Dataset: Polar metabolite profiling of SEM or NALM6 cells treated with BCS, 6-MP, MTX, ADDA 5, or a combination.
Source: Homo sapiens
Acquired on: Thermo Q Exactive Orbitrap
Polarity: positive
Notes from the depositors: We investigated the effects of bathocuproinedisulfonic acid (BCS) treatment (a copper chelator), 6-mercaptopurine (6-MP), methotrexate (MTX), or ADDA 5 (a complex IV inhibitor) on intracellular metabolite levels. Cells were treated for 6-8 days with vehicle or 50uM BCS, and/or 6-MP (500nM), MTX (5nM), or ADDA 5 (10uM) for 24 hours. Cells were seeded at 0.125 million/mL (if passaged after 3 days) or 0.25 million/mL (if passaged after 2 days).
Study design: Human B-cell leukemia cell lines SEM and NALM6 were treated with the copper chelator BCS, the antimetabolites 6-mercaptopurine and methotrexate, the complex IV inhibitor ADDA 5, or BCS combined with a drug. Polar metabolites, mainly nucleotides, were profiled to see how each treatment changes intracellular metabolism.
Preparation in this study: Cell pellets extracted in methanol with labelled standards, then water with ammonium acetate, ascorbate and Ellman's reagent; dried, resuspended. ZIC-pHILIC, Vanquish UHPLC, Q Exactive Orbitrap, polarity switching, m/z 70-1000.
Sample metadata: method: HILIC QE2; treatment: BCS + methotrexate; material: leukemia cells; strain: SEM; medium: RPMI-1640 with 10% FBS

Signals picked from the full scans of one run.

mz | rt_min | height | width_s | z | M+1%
98.071 | 5.45 | 3.4e7 | 4 | 1 | 6
98.071 | 5.47 | 4.6e7 | 17 | 1 | 4
85.076 | 5.47 | 2.1e7 | 13 | - | -
81.045 | 5.47 | 4.9e6 | 14 | - | -
123.079 | 5.47 | 3.6e6 | 16 | - | -
99.079 | 5.47 | 2.3e6 | 14 | - | -
124.087 | 5.50 | 2.8e8 | 82 | 1 | 6
284.070 | 5.50 | 7.2e6 | 104 | - | -
125.084 | 5.50 | 2.8e6 | 89 | 1 | 7
132.102 | 5.52 | 9.8e6 | 10 | - | -
139.119 | 5.52 | 4.9e6 | 25 | - | -
137.082 | 5.52 | 3.3e6 | 9 | - | -
378.968 | 5.55 | 3.2e6 | 94 | - | -
256.047 | 5.55 | 2.7e6 | 19 | - | -
241.064 | 5.55 | 2.3e6 | 12 | 1 | 14
83.060 | 5.57 | 4.1e6 | 38 | - | -
192.087 | 5.57 | 3.0e6 | 27 | - | -
132.102 | 5.59 | 8.6e6 | 14 | - | -
241.028 | 5.62 | 6.6e6 | 42 | - | -
125.090 | 5.67 | 9.5e6 | 6 | - | -
415.098 | 5.74 | 1.5e7 | 13 | 1 | 16
81.045 | 5.81 | 4.6e6 | 12 | - | -
123.079 | 5.81 | 3.2e6 | 10 | - | -
431.093 | 5.81 | 2.3e6 | 13 | - | -
124.083 | 5.81 | 2.0e6 | 10 | - | -
85.076 | 5.84 | 2.5e7 | 6 | 1 | 5
438.060 | 5.84 | 5.0e6 | 14 | 1 | 18
83.060 | 5.84 | 4.9e6 | 39 | - | -
118.086 | 5.84 | 4.9e6 | 6 | - | -
287.087 | 5.84 | 4.3e6 | 14 | 1 | 14
98.071 | 5.86 | 4.5e7 | 7 | 1 | 5
101.071 | 5.91 | 1.3e7 | 15 | 1 | 5
140.082 | 5.91 | 8.9e6 | 45 | - | -
122.071 | 5.91 | 6.5e6 | 29 | 1 | 7
126.103 | 5.91 | 5.2e6 | 16 | - | -
167.093 | 5.91 | 3.3e6 | 45 | - | -
139.119 | 5.93 | 1.2e7 | 13 | - | -
86.096 | 5.93 | 1.1e7 | 13 | 1 | 6
92.110 | 5.93 | 5.1e6 | 13 | - | -
118.086 | 5.96 | 5.4e6 | 18 | 1 | 5
